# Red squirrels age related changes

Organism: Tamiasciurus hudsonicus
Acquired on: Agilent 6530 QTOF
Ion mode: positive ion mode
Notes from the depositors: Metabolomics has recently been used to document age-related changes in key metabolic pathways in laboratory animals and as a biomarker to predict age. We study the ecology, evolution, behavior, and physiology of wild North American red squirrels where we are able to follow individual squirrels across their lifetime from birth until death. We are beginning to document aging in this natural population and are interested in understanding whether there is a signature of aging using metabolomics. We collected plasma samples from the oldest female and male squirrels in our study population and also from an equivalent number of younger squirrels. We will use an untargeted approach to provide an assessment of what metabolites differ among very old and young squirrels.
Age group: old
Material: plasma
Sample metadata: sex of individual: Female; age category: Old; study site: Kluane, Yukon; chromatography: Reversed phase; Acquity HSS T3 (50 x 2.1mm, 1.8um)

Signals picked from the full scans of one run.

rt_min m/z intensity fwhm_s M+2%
13.74 276.055 5.8e3 6 -
13.74 355.062 3.9e3 5 -
13.74 489.158 3.7e3 4 -
13.74 349.129 3.3e3 4 -
13.74 245.085 2.9e3 4 -
13.74 248.050 2.9e3 6 -
13.74 165.092 2.7e3 5 -
13.74 371.119 2.6e3 3 -
13.74 277.041 1.3e4 7 -
13.74 287.049 7.3e3 6 -
13.74 136.043 6.5e3 7 -
13.74 189.022 6.0e3 6 -
13.74 253.066 4.7e3 6 -
13.74 395.082 3.2e3 6 -
13.74 271.079 3.1e3 7 -
13.74 354.057 2.7e3 4 -
13.74 386.082 2.7e3 5 -
13.74 195.038 2.6e3 6 -
13.74 225.073 2.6e3 6 -
13.75 97.989 9.2e3 8 -
13.75 289.051 4.5e3 6 -
13.75 169.122 3.2e3 7 -
13.76 209.115 1.6e4 5 -
13.76 187.133 8.7e3 5 -
13.76 373.184 3.0e3 5 -
13.77 180.102 4.8e3 5 -
13.77 253.140 3.3e3 9 -
13.77 171.137 2.6e3 6 -
13.79 565.320 1.7e4 5 8
13.79 560.365 1.4e4 4 8
13.79 543.338 8.2e3 4 -
13.89 139.965 3.0e3 22 -
13.90 365.124 3.0e3 6 -
13.92 423.119 4.3e3 5 -
13.93 477.268 1.5e4 7 -
13.93 225.111 1.2e4 6 7
13.93 185.120 5.6e3 5 -
13.94 472.312 1.3e4 7 7
13.94 415.254 6.2e3 7 -
13.96 469.777 2.7e3 5 -
13.97 469.782 2.9e3 5 -
14.07 330.138 8.0e3 5 -
14.08 139.112 4.6e3 18 -
14.09 253.143 3.1e3 7 -
14.15 439.174 1.2e4 6 -
14.16 439.172 1.2e4 6 -
14.16 417.191 4.8e3 5 -
14.17 399.182 6.3e3 5 -
14.20 609.347 1.6e4 4 9
14.20 604.391 1.3e4 4 9
14.20 587.365 6.9e3 4 12
14.20 316.167 4.6e3 6 -
14.21 194.081 4.0e3 4 -
14.21 194.112 2.8e3 5 -
14.22 143.992 3.0e3 5 -
14.25 494.270 2.9e3 5 -
14.27 422.129 1.6e4 7 -
14.30 383.170 4.3e3 7 -
14.33 187.133 3.9e3 7 -
14.34 241.141 1.4e4 7 -
14.34 209.116 6.9e3 5 -
14.34 155.108 3.7e3 7 -
14.35 230.175 3.9e3 5 -
14.35 223.130 3.3e3 8 -
14.36 252.157 5.3e3 5 -
14.36 212.164 3.9e3 5 -
14.36 179.104 2.6e3 7 -
14.37 248.168 7.4e3 5 -
14.38 139.112 2.6e3 10 -
14.39 459.281 6.5e3 7 -
14.39 516.338 1.5e4 7 -
14.46 163.112 1.3e4 6 -
14.50 422.129 9.6e3 5 -
14.50 158.007 3.7e3 234 -
14.50 516.288 3.5e3 3 -
14.50 513.807 2.8e3 4 -
14.56 335.703 4.2e3 5 -
14.57 653.373 1.1e4 4 10
14.57 648.418 1.0e4 4 10
14.57 338.182 6.6e3 4 -
14.57 631.391 5.8e3 4 11
14.57 327.190 3.9e3 5 -
14.61 213.147 5.7e3 6 -
14.63 567.335 2.8e3 5 -
14.65 236.163 6.0e3 3 -
14.65 245.081 3.5e3 4 -
14.66 268.189 9.0e3 6 -
14.66 253.143 3.1e3 7 -
14.67 422.129 1.2e4 4 -
14.67 214.180 9.3e3 6 -
14.67 236.162 6.2e3 7 -
14.69 475.195 1.0e4 5 8
14.70 435.204 7.1e3 5 -
14.70 313.095 3.1e3 5 -
14.71 137.061 5.2e3 5 -
14.71 246.084 2.6e3 6 -
14.73 239.130 2.7e3 5 -
14.74 535.819 4.0e3 4 -
14.75 538.296 3.4e3 4 -
14.78 358.259 4.3e3 5 -
